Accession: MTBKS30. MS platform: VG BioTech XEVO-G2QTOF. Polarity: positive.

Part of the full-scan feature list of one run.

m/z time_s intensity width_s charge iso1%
414.223 108 1.1e2 4 - -
142.122 108 3.5e2 4 1 15
134.107 109 2.0e2 6 - -
308.079 109 1.6e2 2 - -
332.134 109 1.5e2 2 - -
308.091 110 2.4e2 6 - -
322.104 110 1.5e2 2 - -
159.962 110 1.2e2 5 - -
169.981 110 1.1e2 2 - -
87.100 110 1.1e2 4 - -
176.035 111 2.2e2 3 - -
292.050 111 2.2e2 2 - -
146.059 111 1.4e2 3 - -
149.929 111 1.2e2 3 - -
87.103 111 1.1e2 3 - -
202.951 112 4.1e2 17 - -
310.062 112 2.1e2 6 - -
203.186 113 4.0e2 2 - -
198.145 113 2.6e2 5 - -
160.098 113 1.5e2 5 - -
212.090 113 3.2e2 2 - -
306.100 113 2.6e2 3 - -
308.087 113 1.7e2 3 - -
259.077 113 1.7e2 5 - -
121.065 114 1.8e2 4 - -
356.135 114 1.5e2 2 - -
143.035 114 1.3e2 4 - -
152.056 114 4.3e2 4 - -
284.099 114 2.9e2 3 - -
129.015 114 2.7e2 5 - -
268.101 114 2.4e2 3 - -
110.019 115 1.8e2 5 - -
169.976 115 1.5e2 5 - -
140.108 115 1.1e2 4 - -
127.040 117 1.8e2 3 - -
237.079 117 1.2e2 3 - -
145.049 117 1.7e2 6 - -
267.092 117 1.1e2 6 - -
186.956 117 2.9e2 4 - -
139.003 117 2.4e2 4 - -
146.063 117 2.3e2 2 - -
477.126 117 1.6e2 5 - -
171.992 117 1.6e2 2 - -
166.090 118 2.5e2 4 - -
114.056 118 1.7e2 4 - -
146.058 118 2.5e2 3 - -
163.043 118 1.9e2 3 - -
182.983 118 2.0e2 8 - -
188.093 118 1.9e2 2 - -
289.051 118 1.6e2 2 - -
158.117 118 1.1e2 1 - -
188.091 119 3.0e2 3 - -
291.083 119 2.0e2 5 - -
127.037 119 1.9e2 2 - -
180.088 119 1.2e2 2 - -
197.080 119 2.9e2 4 - -
151.035 119 2.8e2 5 - -
121.065 119 2.2e2 2 - -
555.137 119 1.5e2 5 - -
138.091 119 1.5e2 3 - -
129.021 119 1.4e2 6 - -
171.028 119 1.2e2 2 - -
369.063 119 1.8e2 3 - -
169.046 119 1.6e2 5 - -
113.962 119 1.3e2 3 - -
153.128 119 1.2e2 2 - -
113.965 120 1.7e2 5 - -
151.040 120 2.8e2 3 - -
222.095 120 2.2e2 3 - -
202.953 120 4.1e2 3 - -
166.082 120 2.5e2 3 - -
292.043 120 2.2e2 3 - -
158.003 120 1.1e2 3 - -
132.104 121 2.3e2 4 - -
169.049 121 1.2e2 3 - -
152.044 121 1.4e2 2 - -
319.042 122 1.9e2 2 - -
166.086 122 1.7e2 8 - -
241.153 122 1.6e2 2 - -
181.095 122 1.8e2 6 - -
114.054 123 1.3e2 6 - -
285.080 123 1.2e2 2 - -
127.039 123 3.9e2 4 - -
371.144 123 2.0e2 3 - -
351.105 123 1.8e2 3 - -
287.107 123 3.1e2 1 - -
319.053 123 1.9e2 3 - -
253.129 123 1.7e2 4 - -
163.061 123 1.5e2 6 - -
211.098 123 1.5e2 3 - -
148.058 123 1.4e2 2 - -
318.040 124 4.2e2 5 - -
310.187 124 4.2e2 3 - -
582.156 124 2.0e2 3 - -
97.027 124 1.7e2 4 - -
171.114 124 1.1e2 5 - -
282.157 124 3.0e2 5 - -
195.113 124 2.0e2 3 - -
153.042 124 1.9e2 5 - -
166.072 124 1.7e2 4 - -
477.127 124 1.6e2 3 - -
310.190 124 2.9e2 5 - -
85.028 124 2.6e2 4 - -
171.994 124 1.3e2 4 - -
141.956 126 3.6e2 3 - -
186.952 126 1.9e2 4 - -
538.135 126 1.4e2 3 - -
111.020 126 2.3e2 2 - -
129.017 126 2.0e2 7 - -
310.056 126 3.2e2 7 - -
287.142 126 1.4e2 3 - -
148.062 126 1.3e2 4 - -
113.965 126 1.7e2 3 - -
153.124 126 1.2e2 2 - -
166.091 127 1.7e2 5 - -
121.026 127 1.2e2 2 - -
113.059 127 1.9e2 2 - -
157.998 127 1.2e2 5 - -
311.128 128 3.4e2 4 - -
186.955 128 1.7e2 4 - -
158.069 128 1.7e2 2 - -
311.124 128 2.3e2 3 - -
412.078 128 1.5e2 1 - -
395.089 128 1.4e2 2 - -
150.571 128 1.3e2 3 - -
426.032 128 2.1e2 5 - -
150.071 128 3.4e2 3 - -
476.122 128 2.0e2 3 - -
169.050 128 1.9e2 3 - -
357.102 128 1.9e2 3 - -
382.185 129 4.4e2 4 - -
412.063 129 1.7e2 2 - -
345.139 129 3.7e2 3 - -
137.021 129 1.3e2 4 - -
190.108 130 4.2e2 4 - -
489.206 130 2.9e2 5 1 28
313.090 130 2.0e2 4 - -
169.976 130 1.7e2 8 - -
127.571 130 1.4e2 3 - -
181.050 130 4.1e2 5 - -
409.059 130 3.0e2 3 - -
388.129 130 2.3e2 2 - -
157.050 130 1.8e2 5 - -
165.049 130 1.4e2 3 - -
147.063 130 1.2e2 3 - -
413.063 131 2.4e2 4 - -
144.100 131 1.7e2 6 - -
139.038 131 3.6e2 3 - -
353.079 131 2.0e2 5 - -
153.053 131 1.8e2 4 - -
354.091 131 1.8e2 4 - -
390.137 131 2.1e2 2 - -
412.077 131 2.1e2 2 - -
129.053 131 2.0e2 8 - -
443.152 131 2.0e2 3 - -
337.087 131 1.9e2 5 - -
309.096 131 1.8e2 5 - -
336.052 131 1.5e2 2 - -
327.107 131 1.3e2 3 - -
182.983 132 2.4e2 3 - -
179.034 132 1.8e2 5 - -
371.106 132 1.6e2 1 - -
217.542 132 1.1e2 5 - -
349.093 132 1.8e2 2 - -
111.043 132 1.4e2 5 - -
252.137 133 3.1e2 3 - -
111.018 133 2.5e2 4 - -
252.149 133 1.7e2 4 - -
341.062 134 3.3e2 3 - -
182.962 134 1.3e2 7 - -
89.506 135 1.1e2 6 - -
157.047 136 2.1e2 4 - -
127.037 136 1.6e2 4 - -
169.978 136 1.2e2 7 - -
202.946 136 1.9e2 4 - -
224.091 136 1.8e2 4 - -
341.088 136 1.6e2 4 - -
103.056 136 1.4e2 2 - -
199.987 136 1.6e2 2 - -
220.118 137 2.0e2 2 - -
600.231 137 1.4e2 2 - -
138.087 138 3.0e2 2 - -
513.198 138 1.9e2 3 - -
107.049 138 1.8e2 3 - -
183.063 138 1.4e2 3 - -
168.068 138 3.4e2 3 - -
237.089 138 2.8e2 2 - -
358.096 138 1.3e2 2 - -
485.222 138 1.3e2 5 - -
136.077 139 1.3e2 2 - -
169.975 139 2.9e2 2 - -
137.059 139 2.7e2 3 - -
365.195 139 3.3e2 2 - -
140.070 139 2.2e2 3 - -
181.072 139 2.2e2 4 - -
427.197 139 1.5e2 3 - -
141.954 140 1.3e2 4 - -
358.091 140 3.2e2 1 - -
287.124 140 2.1e2 1 - -
186.954 141 2.7e2 3 - -
382.182 141 1.1e2 1 - -
126.040 141 1.6e2 2 - -
128.950 141 3.2e2 5 - -
163.041 141 1.4e2 1 - -
130.964 141 4.0e2 4 - -
222.092 141 1.4e2 1 - -
449.227 141 2.2e2 1 - -
321.147 141 1.7e2 2 - -
156.964 141 1.7e2 5 - -
619.268 141 1.2e2 2 - -
359.086 141 4.4e2 2 - -
112.075 141 2.2e2 2 - -
449.218 141 2.1e2 4 - -
484.197 141 1.9e2 1 - -
158.001 141 1.4e2 2 - -
182.083 141 1.2e2 0 - -
153.128 141 1.1e2 4 - -
141.959 142 3.6e2 5 - -
709.186 142 1.4e2 1 - -
355.141 142 1.3e2 1 - -
153.092 142 1.1e2 2 - -
158.005 142 1.7e2 1 - -
139.001 142 1.5e2 1 - -
358.100 142 1.2e2 2 - -
227.100 142 3.6e2 2 - -
181.050 142 1.5e2 1 - -
384.119 142 1.4e2 1 - -
196.096 142 1.3e2 1 - -
186.957 142 2.6e2 5 - -
195.123 142 1.2e2 2 - -
137.057 142 1.2e2 1 - -
128.951 142 4.0e2 5 - -
605.226 142 1.8e2 2 - -
193.069 143 3.1e2 1 - -
605.241 143 2.7e2 3 - -
169.976 143 2.4e2 6 - -
113.963 143 1.9e2 5 - -
371.103 143 1.8e2 1 - -
154.990 143 1.6e2 11 - -
130.047 143 1.5e2 2 - -
355.110 143 4.0e2 4 - -
382.185 143 3.3e2 1 - -
197.083 143 2.4e2 4 - -
171.992 143 2.4e2 6 - -
113.058 143 1.9e2 1 - -
181.088 143 1.6e2 8 - -
131.070 143 2.8e2 3 - -
112.073 143 2.3e2 2 - -
120.084 143 1.3e2 2 - -
175.085 143 1.3e2 5 - -
331.074 143 2.8e2 4 - -
147.043 143 2.7e2 5 - -
95.047 143 1.2e2 3 - -
388.137 143 1.1e2 4 - -
411.066 145 3.7e2 6 - -
175.059 145 3.5e2 4 - -
467.049 145 3.0e2 3 - -
148.059 145 2.1e2 4 - -
202.107 145 2.1e2 4 - -
426.022 145 1.4e2 3 - -
372.116 145 1.2e2 4 - -
129.019 145 1.8e2 3 - -
293.127 145 1.4e2 3 - -
163.039 146 4.1e2 3 - -
518.160 146 1.5e2 5 - -
186.109 146 1.5e2 3 - -
605.251 146 1.7e2 5 - -
202.112 146 1.3e2 3 - -
157.049 147 3.8e2 7 - -
353.093 147 1.3e2 3 - -
159.079 147 1.2e2 4 - -
177.055 147 1.1e2 4 - -
129.053 147 2.4e2 1 - -
111.043 147 2.2e2 1 - -
155.034 147 2.0e2 3 - -
467.045 147 2.0e2 3 - -
390.142 147 1.4e2 6 - -
157.046 147 3.8e2 3 - -
141.957 147 2.4e2 2 - -
390.130 147 1.3e2 2 - -
182.084 147 1.3e2 6 - -
184.982 147 1.2e2 4 - -
709.192 148 2.9e2 4 - -
181.050 148 2.8e2 4 - -
606.247 148 1.7e2 2 - -
516.222 148 1.4e2 2 - -
327.103 148 1.4e2 6 - -
139.037 148 2.3e2 2 - -
372.105 148 1.5e2 3 - -
166.082 148 1.5e2 2 - -
169.978 148 1.8e2 3 - -
129.055 148 1.6e2 4 - -
147.060 148 1.3e2 2 - -
199.988 148 1.3e2 3 - -
112.019 149 1.2e2 6 - -
128.971 149 1.1e2 4 - -
321.141 149 2.9e2 4 - -
516.231 149 2.4e2 3 - -
166.089 149 2.1e2 3 - -
517.146 149 2.0e2 2 - -
107.049 149 1.6e2 2 - -
954.336 149 1.5e2 1 - -
189.122 149 1.4e2 2 - -
112.075 149 3.6e2 5 - -
141.958 149 2.7e2 3 - -
154.992 149 1.6e2 1 - -
409.053 149 1.3e2 2 - -
89.506 149 1.3e2 2 - -
167.070 149 1.3e2 2 - -
254.096 149 1.2e2 3 - -
179.035 149 2.7e2 2 - -
140.070 149 2.0e2 3 - -
337.088 149 1.8e2 3 - -
353.088 149 1.5e2 7 - -
322.144 150 1.3e2 2 - -
373.105 150 2.1e2 1 - -
111.045 150 1.6e2 1 - -
681.213 150 1.1e2 2 - -
169.974 150 2.0e2 2 - -
147.047 150 1.2e2 2 - -
199.983 150 1.1e2 3 - -
129.016 150 1.7e2 2 - -
236.144 151 3.1e2 2 - -
643.158 151 1.2e2 1 - -
157.050 151 1.1e2 3 - -
251.140 151 2.3e2 2 - -
484.193 151 2.1e2 3 - -
207.048 152 2.6e2 5 - -
199.991 152 2.5e2 2 - -
646.236 152 2.0e2 3 - -
169.978 152 1.9e2 2 - -
954.320 152 1.3e2 7 - -
954.349 152 2.5e2 5 - -
646.257 152 1.8e2 2 - -
186.955 152 3.2e2 5 - -
182.986 152 2.4e2 1 - -
387.200 152 2.3e2 3 - -
137.063 152 2.2e2 1 - -
179.032 152 1.2e2 1 - -
213.077 153 3.5e2 3 - -
209.157 153 1.3e2 3 - -
194.057 153 1.2e2 4 - -
428.033 153 1.2e2 3 - -
128.949 153 2.7e2 4 - -
413.089 153 2.1e2 4 - -
484.208 155 3.3e2 5 - -
337.114 155 1.4e2 4 - -
646.230 155 1.2e2 5 - -
139.038 155 3.7e2 4 - -
984.353 156 3.6e2 3 - -
186.959 156 2.9e2 4 - -
454.192 156 1.7e2 3 - -
154.986 156 1.2e2 3 - -
314.179 156 2.3e2 4 - -
113.060 156 1.7e2 4 - -
199.984 156 1.5e2 2 - -
646.267 156 1.9e2 2 - -
156.969 156 1.4e2 6 - -
517.150 156 2.2e2 4 - -
179.037 156 1.6e2 4 - -
164.041 157 1.3e2 4 - -
89.506 157 1.3e2 1 - -
175.054 157 1.1e2 1 - -
146.118 157 3.9e2 2 - -
169.973 157 2.2e2 1 - -
154.992 157 2.0e2 1 - -
175.077 157 1.2e2 1 - -
141.957 157 3.7e2 13 - -
111.020 157 3.6e2 6 - -
265.154 157 2.7e2 2 - -
115.075 157 2.4e2 2 - -
195.068 157 1.7e2 2 - -
207.067 157 1.8e2 2 - -
158.003 157 1.8e2 3 - -
171.988 157 1.6e2 2 - -
186.955 157 2.5e2 2 - -
345.136 157 2.4e2 2 - -
110.019 158 4.4e2 2 - -
206.043 158 3.2e2 3 - -
229.155 158 2.2e2 3 - -
258.134 158 1.6e2 2 - -
181.047 158 1.5e2 3 - -
169.083 158 1.2e2 1 - -
454.180 158 1.4e2 5 - -
691.181 158 1.2e2 2 - -
736.141 159 3.9e2 6 - -
186.961 159 1.6e2 7 - -
745.131 160 3.4e2 3 - -
601.088 160 1.9e2 7 - -
533.130 160 1.7e2 6 - -
805.143 160 1.4e2 3 - -
153.127 160 1.2e2 10 - -
735.155 161 3.8e2 8 - -
223.133 161 3.5e2 6 - -
1089.745 161 3.4e2 8 - -
224.128 161 3.1e2 6 - -
323.054 161 2.6e2 6 - -
356.093 161 2.2e2 6 - -
763.114 161 2.1e2 16 - -
341.074 162 3.2e2 8 - -
